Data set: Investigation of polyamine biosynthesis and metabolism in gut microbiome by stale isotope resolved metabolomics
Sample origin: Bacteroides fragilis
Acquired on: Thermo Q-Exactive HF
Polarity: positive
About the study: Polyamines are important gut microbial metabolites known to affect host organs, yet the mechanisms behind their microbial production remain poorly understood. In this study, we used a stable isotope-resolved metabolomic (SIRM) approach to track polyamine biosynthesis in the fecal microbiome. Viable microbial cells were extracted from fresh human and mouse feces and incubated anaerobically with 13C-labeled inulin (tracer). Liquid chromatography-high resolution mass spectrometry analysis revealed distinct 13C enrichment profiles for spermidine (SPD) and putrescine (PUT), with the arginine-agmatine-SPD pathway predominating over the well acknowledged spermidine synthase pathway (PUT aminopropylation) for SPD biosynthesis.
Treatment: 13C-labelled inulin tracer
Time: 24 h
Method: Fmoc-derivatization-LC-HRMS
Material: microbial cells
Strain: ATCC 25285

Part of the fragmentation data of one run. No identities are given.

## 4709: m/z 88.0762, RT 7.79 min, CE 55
|Peak m/z|int|
|:---|:---|
|70.0659|1|
|80.8889|1|
|88.0763|100|

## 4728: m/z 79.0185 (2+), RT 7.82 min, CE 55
|Peak m/z|int|
|:---|:---|
|56.0247|33|
|56.9656|94|
|65.6638|37|
|65.7139|37|
|65.7157|36|
|69.1068|27|
|71.1901|30|
|73.9159|31|
|74.1261|37|
|74.1814|31|
|79.0218|36|
|84.3682|29|
|85.6637|32|
|92.4011|30|
|95.0497|100|
|97.0081|100|
|98.9311|28|
|106.8446|33|
|112.0155|27|
|129.8562|28|

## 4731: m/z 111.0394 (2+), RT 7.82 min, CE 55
|Peak m/z|int|
|:---|:---|
|52.7300|49|
|54.4707|50|
|56.4753|53|
|59.5901|44|
|60.9547|66|
|64.4805|59|
|65.5673|53|
|65.8300|45|
|68.4529|47|
|68.9530|56|
|69.0706|51|
|70.9426|100|
|74.3511|44|
|75.9437|45|
|78.9951|58|
|90.7764|49|
|96.5314|97|
|96.7426|49|
|105.0036|61|
|105.5365|94|
|164.2622|48|
|203.6750|50|

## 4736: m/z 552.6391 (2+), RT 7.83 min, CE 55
|Peak m/z|int|
|:---|:---|
|171.9919|23|
|178.0779|56|
|179.0859|100|
|180.0891|13|
|190.0025|41|
|195.0080|4|
|208.0134|5|
|213.0184|5|
|241.0536|4|
|273.0435|5|

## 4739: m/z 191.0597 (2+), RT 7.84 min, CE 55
|Peak m/z|int|
|:---|:---|
|56.9657|54|
|60.9585|16|
|71.1139|9|
|84.0813|16|
|91.0549|8|
|105.0708|9|
|105.9635|76|
|109.0653|15|
|119.0495|89|
|130.0653|11|
|149.9527|9|
|150.0075|12|
|154.0006|14|
|165.0700|15|
|169.0652|8|
|171.9919|10|
|178.0779|77|
|179.0862|100|
|180.0889|27|
|181.0922|11|
|206.6645|20|
|304.8728|16|

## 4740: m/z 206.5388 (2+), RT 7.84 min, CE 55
|Peak m/z|int|
|:---|:---|
|55.0551|30|
|56.9657|36|
|63.0819|24|
|71.0201|21|
|71.0554|22|
|74.0137|20|
|77.2344|19|
|81.0706|27|
|88.0222|21|
|93.5606|21|
|105.0704|67|
|115.2275|21|
|116.0533|25|
|123.5518|20|
|131.6737|20|
|133.1013|24|
|145.0650|31|
|178.0779|79|
|179.0491|41|
|179.0859|100|
|184.8100|19|
|277.8835|19|

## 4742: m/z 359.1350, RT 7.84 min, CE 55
|Peak m/z|int|
|:---|:---|
|136.0619|24|
|137.0460|4|
|137.0654|2|
|178.0778|64|
|179.0860|100|
|180.0890|28|

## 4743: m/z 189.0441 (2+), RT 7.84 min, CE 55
|Peak m/z|int|
|:---|:---|
|56.9656|35|
|72.9604|2|
|74.9759|2|
|84.0814|5|
|85.9920|3|
|113.9866|7|
|131.9970|9|
|150.0075|28|
|168.0181|11|
|173.0236|4|
|178.0778|62|
|179.0858|100|
|180.0890|17|

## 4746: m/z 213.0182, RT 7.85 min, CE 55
|Peak m/z|int|
|:---|:---|
|56.9656|100|
|71.9764|8|
|89.9643|3|
|104.9083|2|
|152.0622|2|
|165.0701|12|
|166.0732|3|
|167.0860|2|
|171.9919|12|
|178.0779|17|
|179.0861|21|
|180.0889|4|
|190.0024|44|
|208.0129|10|
|213.0184|6|

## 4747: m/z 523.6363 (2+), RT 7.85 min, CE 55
|Peak m/z|int|
|:---|:---|
|86.0606|10|
|86.0970|6|
|132.0657|13|
|171.9918|9|
|175.9867|4|
|178.0778|42|
|179.0857|100|
|180.0890|10|
|190.0024|18|
|208.0133|2|
|241.0537|5|
|253.0543|3|
|271.0644|3|
|273.0437|5|
|354.0650|3|

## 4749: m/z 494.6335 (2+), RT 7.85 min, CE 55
|Peak m/z|int|
|:---|:---|
|171.9916|4|
|175.9868|7|
|176.0134|2|
|178.0778|54|
|179.0857|100|
|180.0890|15|
|190.0023|13|
|193.9973|5|
|208.0128|3|
|213.0180|2|
|241.0535|8|
|253.0536|6|
|255.0330|3|
|259.0644|3|
|263.0816|7|
|271.0644|5|
|273.0434|10|
|291.0547|2|
|324.0542|3|
|336.0541|5|
|354.0650|8|
|377.0803|2|

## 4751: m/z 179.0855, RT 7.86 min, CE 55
|Peak m/z|int|
|:---|:---|
|177.0700|2|
|179.0858|100|

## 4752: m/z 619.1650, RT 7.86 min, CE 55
|Peak m/z|int|
|:---|:---|
|56.9656|3|
|97.0081|4|
|108.0240|4|
|118.0082|26|
|119.0160|2|
|120.0239|7|
|131.0397|41|
|136.0186|21|
|147.0346|5|
|159.0347|2|
|162.0075|3|
|175.9867|3|
|176.0134|2|
|178.0778|57|
|179.0857|100|
|180.0890|9|
|241.0536|4|
|265.0855|3|
|273.0434|5|
|283.0963|3|
|304.8730|2|
|308.0915|2|

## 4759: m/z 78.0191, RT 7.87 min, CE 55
|Peak m/z|int|
|:---|:---|
|51.4804|13|
|52.9904|13|
|52.9992|13|
|56.9656|18|
|57.0585|12|
|60.9250|11|
|65.7598|13|
|65.9329|13|
|68.4737|12|
|68.5688|13|
|71.2673|13|
|74.3129|11|
|74.3831|11|
|78.0193|100|

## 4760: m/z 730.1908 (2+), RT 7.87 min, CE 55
|Peak m/z|int|
|:---|:---|
|171.0444|3|
|171.9919|27|
|172.0282|2|
|178.0779|63|
|179.0858|100|
|180.0891|10|
|190.0024|44|
|195.0079|4|
|208.0131|5|
|213.0184|5|
|241.0537|5|
|273.0434|6|

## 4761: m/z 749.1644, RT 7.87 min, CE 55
|Peak m/z|int|
|:---|:---|
|56.9656|100|
|153.9812|4|
|171.9918|53|
|178.0779|15|
|179.0858|27|
|180.0891|3|
|190.0024|88|
|195.0079|12|
|208.0130|7|
|213.0183|13|
|241.0536|15|
|255.0330|5|
|259.0643|4|
|271.0279|2|
|273.0434|18|
|291.0539|4|
|296.0589|2|

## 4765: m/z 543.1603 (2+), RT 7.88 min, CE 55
|Peak m/z|int|
|:---|:---|
|171.0443|8|
|171.9919|10|
|172.0282|5|
|178.0779|53|
|179.0858|100|
|180.0891|13|
|189.0547|7|
|190.0024|28|
|208.0129|7|
|213.0185|3|
|273.0421|3|
|294.0400|3|
|304.8742|2|
|312.0503|5|

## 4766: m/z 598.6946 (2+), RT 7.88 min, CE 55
|Peak m/z|int|
|:---|:---|
|125.0712|2|
|171.9920|5|
|178.0779|56|
|179.0858|100|
|180.0891|13|
|190.0024|11|
|209.1287|4|
|229.0500|2|
|265.0861|9|
|282.1130|3|
|283.0967|19|
|284.1005|2|
|308.0919|18|
|326.1026|20|
|327.1062|2|
|331.1077|3|
|349.1191|3|
|456.1601|2|
|474.1692|2|

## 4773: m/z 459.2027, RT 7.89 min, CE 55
|Peak m/z|int|
|:---|:---|
|110.0717|8|
|178.0779|60|
|179.0859|100|
|180.0891|13|

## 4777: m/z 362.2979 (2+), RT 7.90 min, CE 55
|Peak m/z|int|
|:---|:---|
|57.0707|18|
|58.0660|14|
|67.0551|5|
|71.0864|5|
|81.0706|28|
|84.0815|23|
|85.0654|14|
|88.0764|6|
|95.0861|6|
|99.0448|5|
|102.0919|43|
|123.1173|20|
|140.1437|9|
|145.0498|29|
|178.0780|29|
|179.0858|100|
|180.0893|9|
|202.1077|35|
|283.2635|55|
|284.2669|9|
|304.8750|11|
|340.3214|12|

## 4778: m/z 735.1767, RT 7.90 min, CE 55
|Peak m/z|int|
|:---|:---|
|70.0659|9|
|84.0815|3|
|97.0082|7|
|125.0713|4|
|127.0869|8|
|165.0702|5|
|169.0975|3|
|174.0249|6|
|176.0137|27|
|176.0225|5|
|178.0779|59|
|179.0860|100|
|180.0892|20|
|194.0243|7|
|199.0296|4|
|203.0246|18|
|209.1288|5|
|231.0196|4|
|255.0196|9|
|273.0299|14|
|296.0460|3|
|304.8755|2|

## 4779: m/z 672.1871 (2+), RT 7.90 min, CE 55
|Peak m/z|int|
|:---|:---|
|171.9919|9|
|175.9871|5|
|176.0135|6|
|178.0780|57|
|179.0860|100|
|180.0892|16|
|190.0026|17|
|193.9975|3|
|194.0243|2|
|208.0133|3|
|213.0185|2|
|241.0540|6|
|253.0537|4|
|255.0333|3|
|271.0645|4|
|273.0438|8|
|336.0547|4|
|354.0652|5|

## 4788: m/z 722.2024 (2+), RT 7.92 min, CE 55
|Peak m/z|int|
|:---|:---|
|165.0702|3|
|174.0250|12|
|176.0137|2|
|178.0779|44|
|179.0858|100|
|180.0892|12|
|190.0025|2|
|192.0355|5|
|197.0409|2|

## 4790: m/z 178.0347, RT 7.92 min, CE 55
|Peak m/z|int|
|:---|:---|
|73.0291|89|
|101.0237|100|
|152.0622|91|
|176.0624|90|

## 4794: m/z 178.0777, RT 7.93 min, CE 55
|Peak m/z|int|
|:---|:---|
|73.0291|1|
|101.0238|1|
|176.0624|1|
|178.0777|100|

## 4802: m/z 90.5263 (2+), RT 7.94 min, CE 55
|Peak m/z|int|
|:---|:---|
|51.1756|20|
|56.9656|57|
|57.2641|21|
|65.0394|31|
|67.5107|30|
|68.9529|53|
|71.3807|24|
|71.4244|29|
|72.8608|22|
|72.9380|31|
|73.1271|20|
|74.4308|33|
|74.4857|26|
|74.4983|24|
|77.7205|21|
|87.0048|40|
|113.9641|100|
|117.9060|24|
|131.9746|36|
|156.1554|24|
|166.6054|20|
|179.8749|22|

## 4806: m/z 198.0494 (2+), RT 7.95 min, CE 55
|Peak m/z|int|
|:---|:---|
|56.9656|5|
|70.0659|16|
|78.9977|6|
|97.0082|36|
|98.0605|5|
|114.0553|5|
|121.0079|11|
|125.0028|5|
|139.0184|10|
|139.0868|10|
|148.0187|12|
|152.0621|6|
|153.0702|10|
|170.0812|6|
|174.0251|24|
|175.0266|5|
|176.0137|100|
|178.0779|13|
|179.0862|15|
|192.0354|6|
|194.0242|29|
|304.8776|5|

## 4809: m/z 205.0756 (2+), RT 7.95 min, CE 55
|Peak m/z|int|
|:---|:---|
|97.0081|50|
|106.9923|13|
|121.0079|20|
|121.0286|16|
|125.0028|28|
|139.0184|34|
|148.0187|11|
|149.0235|72|
|160.0184|38|
|161.0224|9|
|165.0704|9|
|176.0136|100|
|177.0165|9|
|178.0780|71|
|179.0860|81|
|180.0888|11|
|183.0352|10|
|187.0756|33|
|194.0240|40|
|199.0291|14|
|222.0195|21|
|227.0246|14|

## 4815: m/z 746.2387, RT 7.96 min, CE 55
|Peak m/z|int|
|:---|:---|
|56.9656|18|
|70.0659|11|
|116.0023|6|
|134.0127|9|
|170.0490|33|
|171.0079|15|
|171.9917|9|
|178.0778|24|
|179.0858|33|
|180.0894|7|
|188.0596|50|
|189.0184|15|
|190.0025|17|
|206.0701|5|
|211.0759|8|
|213.0548|49|
|231.0654|100|
|236.0710|6|
|241.0536|10|
|249.0761|15|
|254.0816|20|
|273.0434|10|

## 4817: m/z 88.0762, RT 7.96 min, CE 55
|Peak m/z|int|
|:---|:---|
|55.9706|1|
|63.0891|1|
|71.1029|1|
|88.0763|100|
